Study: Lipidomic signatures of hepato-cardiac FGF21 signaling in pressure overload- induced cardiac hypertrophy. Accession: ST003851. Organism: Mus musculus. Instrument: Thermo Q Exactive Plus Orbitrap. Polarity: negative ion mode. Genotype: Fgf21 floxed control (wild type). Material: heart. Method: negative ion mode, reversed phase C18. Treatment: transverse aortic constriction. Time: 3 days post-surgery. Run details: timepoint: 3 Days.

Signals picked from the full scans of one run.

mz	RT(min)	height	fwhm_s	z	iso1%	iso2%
892.4821	11.29	3.1e5	11	1	60	22
860.5441	11.29	1.6e5	11	1	42	-
931.4569	11.29	9.1e4	11	-	-	-
243.9530	11.31	1.1e5	40	-	-	-
849.4590	11.32	1.6e5	12	-	-	-
1090.4150	11.32	8.1e4	11	1	60	-
212.9103	11.33	3.2e5	48	-	-	-
800.4552	11.33	1.0e5	14	1	55	-
445.0123	11.33	8.0e4	54	-	-	-
918.4877	11.33	7.5e4	12	-	-	-
867.6332	11.33	7.4e4	22	-	-	-
868.4817	11.33	7.4e4	14	-	-	-
182.9864	11.33	7.2e4	250	-	-	-
248.9992	11.33	6.9e4	154	-	-	-
778.5786	11.34	1.5e5	8	-	-	-
399.0105	11.34	7.3e4	116	-	-	-
499.0210	11.34	6.8e4	49	-	-	-
730.5408	11.36	1.8e5	22	1	46	-
917.4862	11.36	1.3e5	11	-	-	-
866.6297	11.36	1.3e5	19	-	-	-
459.0280	11.36	6.6e4	148	-	-	-
222.8840	11.37	1.1e5	15	-	-	-
389.0062	11.37	7.6e4	47	-	-	-
212.9974	11.38	1.0e5	9	-	-	-
818.5723	11.40	3.0e5	12	1	54	-
736.5723	11.40	2.8e5	10	1	45	-
746.5511	11.40	1.9e5	13	1	62	-
195.0066	11.40	7.0e4	58	-	-	-
301.9561	11.41	1.8e5	41	-	-	-
233.0040	11.41	1.5e5	169	-	-	-
187.1061	11.41	8.1e4	152	-	-	-
353.0048	11.41	7.7e4	54	-	-	-
359.0144	11.41	6.5e4	96	-	-	-
212.9972	11.44	9.0e4	3	-	-	-
320.9984	11.44	7.2e4	54	-	-	-
1048.4046	11.44	6.5e4	9	1	62	-
220.8868	11.45	1.8e5	8	-	-	-
818.5335	11.45	1.0e5	12	1	59	-
365.0049	11.45	6.9e4	54	-	-	-
582.5305	11.45	6.7e4	22	-	-	-
245.0043	11.46	1.0e5	23	-	-	-
525.0194	11.46	7.0e4	59	-	-	-
695.5050	11.46	6.7e4	44	-	-	-
449.0073	11.48	7.3e4	15	-	-	-
898.4766	11.49	1.9e5	12	-	-	-
889.4461	11.49	1.0e5	9	1	55	-
349.0298	11.49	6.4e4	8	-	-	-
230.9883	11.50	7.4e4	14	-	-	-
212.9973	11.53	8.9e4	14	-	-	-
377.0251	11.53	7.3e4	56	-	-	-
625.0501	11.54	7.1e4	111	-	-	-
744.6018	11.55	1.2e5	13	-	-	-
820.6193	11.55	9.9e4	13	-	-	-
187.9773	11.57	1.4e5	18	-	-	-
793.6007	11.57	9.2e4	16	1	62	-
932.6404	11.58	9.7e4	15	-	-	-
187.0966	11.58	7.7e4	112	-	-	-
429.0175	11.58	7.1e4	59	-	-	-
952.5596	11.59	2.5e5	16	1	74	26
743.6122	11.59	1.9e5	12	1	45	-
889.4919	11.59	8.2e4	18	-	-	-
880.4818	11.60	1.6e5	9	1	66	-
871.6171	11.60	1.1e5	18	1	62	-
775.5144	11.61	1.1e5	14	-	-	-
255.0262	11.61	8.4e4	66	-	-	-
245.0040	11.61	8.0e4	3	-	-	-
844.5488	11.62	7.9e4	11	-	-	-
915.4619	11.62	6.9e4	15	-	-	-
917.6075	11.63	2.3e5	14	1	62	24
951.5605	11.63	1.7e5	14	-	-	-
929.4854	11.63	1.5e5	13	1	59	-
924.4928	11.63	1.0e5	12	-	-	-
756.5562	11.63	9.3e4	22	-	-	-
743.5984	11.64	2.5e5	11	-	-	-
591.0285	11.64	6.7e4	35	-	-	-
313.0123	11.64	6.6e4	17	-	-	-
657.0568	11.65	7.1e4	118	-	-	-
336.9937	11.65	7.1e4	110	-	-	-
827.6206	11.68	1.0e5	8	1	47	-
327.0080	11.68	7.0e4	99	-	-	-
597.0191	11.68	7.0e4	239	-	-	-
651.0288	11.68	6.8e4	89	-	-	-
609.0192	11.68	6.5e4	12	-	-	-
230.9877	11.69	8.2e4	5	-	-	-
962.6801	11.69	7.1e4	11	1	86	-
245.0042	11.71	9.5e4	5	-	-	-
245.0041	11.73	8.5e4	3	-	-	-
802.5781	11.74	1.1e5	15	-	-	-
363.0097	11.77	6.7e4	153	-	-	-
703.5490	11.78	1.7e5	20	-	-	-
809.6024	11.79	1.6e5	16	-	-	-
201.8582	11.80	2.5e5	16	-	-	-
222.9995	11.80	1.2e5	194	-	-	-
874.5808	11.80	6.4e4	14	-	-	-
198.8636	11.81	1.3e5	14	-	-	-
212.9973	11.81	8.6e4	9	-	-	-
279.0066	11.81	6.8e4	147	-	-	-
333.0189	11.82	1.0e5	26	-	-	-
259.9012	11.82	9.8e4	14	-	-	-
920.5713	11.82	9.7e4	9	1	57	-
359.8463	11.82	8.3e4	16	-	-	-
239.0143	11.82	6.7e4	39	-	-	-
199.8503	11.83	1.1e5	13	-	-	-
954.5245	11.83	8.4e4	14	-	-	-
301.9561	11.83	7.5e4	16	-	-	-
215.8454	11.84	2.0e5	14	-	-	-
955.5231	11.84	1.4e5	11	1	63	-
178.9768	11.84	8.8e4	76	-	-	-
245.0043	11.84	8.4e4	7	-	-	-
212.9102	11.85	2.6e5	19	-	-	-
332.8274	11.85	1.2e5	16	-	-	-
341.8581	11.87	3.1e5	71	-	-	-
387.0269	11.87	1.2e5	106	-	-	-
287.9040	11.87	9.5e4	14	-	-	-
395.0155	11.87	7.9e4	53	-	-	-
343.8536	11.88	1.3e5	21	-	-	-
794.5734	11.88	1.1e5	12	1	47	-
331.8296	11.89	6.4e4	15	-	-	-
229.8613	11.90	7.2e4	11	-	-	-
358.8486	11.90	6.7e4	9	-	-	-
909.6449	11.91	8.7e4	13	-	-	-
335.0142	11.91	7.4e4	89	-	-	-
579.0282	11.93	9.1e4	192	-	-	-
230.9882	11.93	8.2e4	8	-	-	-
186.9979	11.94	1.1e5	166	-	-	-
257.0053	11.94	8.5e4	221	-	-	-
381.0198	11.94	6.5e4	25	-	-	-
249.0156	11.94	6.4e4	124	-	-	-
245.0042	11.96	8.1e4	5	-	-	-
772.5874	11.96	6.9e4	5	-	-	-
365.0049	11.96	6.4e4	109	-	-	-
265.0108	11.97	1.0e5	168	-	-	-
321.0184	11.97	8.7e4	206	-	-	-
323.0140	11.98	1.4e5	165	-	-	-
212.9974	11.98	1.0e5	16	-	-	-
461.0438	11.98	6.5e4	118	-	-	-
240.9904	12.00	6.9e4	173	-	-	-
197.0023	12.01	1.1e5	32	-	-	-
1004.5915	12.01	7.4e4	8	-	-	-
267.0065	12.02	1.0e5	166	-	-	-
531.0271	12.02	6.9e4	167	-	-	-
581.0247	12.02	6.6e4	71	-	-	-
876.4776	12.03	1.7e5	13	1	32	-
435.0081	12.03	7.1e4	195	-	-	-
355.0204	12.04	1.8e5	249	-	-	-
230.9881	12.04	8.6e4	10	-	-	-
413.0262	12.04	6.5e4	78	-	-	-
826.4714	12.05	2.5e5	11	1	52	17
509.0245	12.05	7.5e4	90	-	-	-
467.0144	12.05	6.5e4	140	-	-	-
874.4771	12.06	1.3e5	11	-	-	-
858.6699	12.06	8.5e4	13	-	-	-
401.0425	12.06	8.2e4	102	-	-	-
301.0121	12.06	8.1e4	220	-	-	-
281.0058	12.06	7.3e4	183	-	-	-
557.0627	12.06	6.8e4	25	-	-	-
545.0431	12.06	6.5e4	34	-	-	-
415.0217	12.07	1.2e5	228	-	-	-
152.9958	12.09	1.1e5	103	-	-	-
229.0090	12.09	1.1e5	223	-	-	-
377.0051	12.09	6.4e4	75	-	-	-
367.0204	12.10	7.3e4	127	-	-	-
195.0065	12.10	6.4e4	24	-	-	-
772.5877	12.11	1.7e5	15	-	-	-
527.0152	12.11	7.2e4	44	-	-	-
655.0415	12.11	6.9e4	66	-	-	-
549.0378	12.11	6.8e4	84	-	-	-
547.0585	12.11	6.4e4	20	-	-	-
757.5591	12.12	1.7e5	13	1	25	-
340.8602	12.12	1.4e5	38	-	-	-
234.9997	12.12	1.0e5	103	-	-	-
430.9966	12.12	6.6e4	10	-	-	-
627.0293	12.12	6.6e4	72	-	-	-
289.0119	12.13	9.5e4	40	-	-	-
894.6252	12.13	9.2e4	11	-	-	-
978.5756	12.13	8.1e4	17	1	66	-
245.0042	12.13	7.3e4	3	-	-	-
511.0400	12.14	9.5e4	35	-	-	-
983.5413	12.14	8.5e4	28	-	-	-
515.0153	12.14	8.5e4	187	-	-	-
260.9994	12.14	7.1e4	20	-	-	-
429.0174	12.14	6.8e4	36	-	-	-
491.0342	12.14	6.6e4	114	-	-	-
529.0309	12.15	9.5e4	186	-	-	-
769.6144	12.15	8.1e4	13	-	-	-
870.6244	12.15	7.3e4	14	-	-	-
980.5400	12.16	2.2e5	26	-	-	-
947.5890	12.16	1.2e5	20	-	-	-
822.5813	12.16	1.1e5	17	1	44	-
773.5905	12.16	8.6e4	24	-	-	-
269.0054	12.16	6.6e4	114	-	-	-
603.0479	12.16	6.4e4	86	-	-	-
900.5967	12.17	1.6e5	27	1	52	-
836.6207	12.17	1.0e5	24	-	-	-
849.5991	12.17	8.3e4	17	-	-	-
381.0201	12.18	6.3e4	36	-	-	-
403.0216	12.19	8.8e4	39	-	-	-
937.4910	12.19	7.9e4	11	1	59	-
435.0277	12.19	7.0e4	184	-	-	-
280.9859	12.19	6.3e4	28	-	-	-
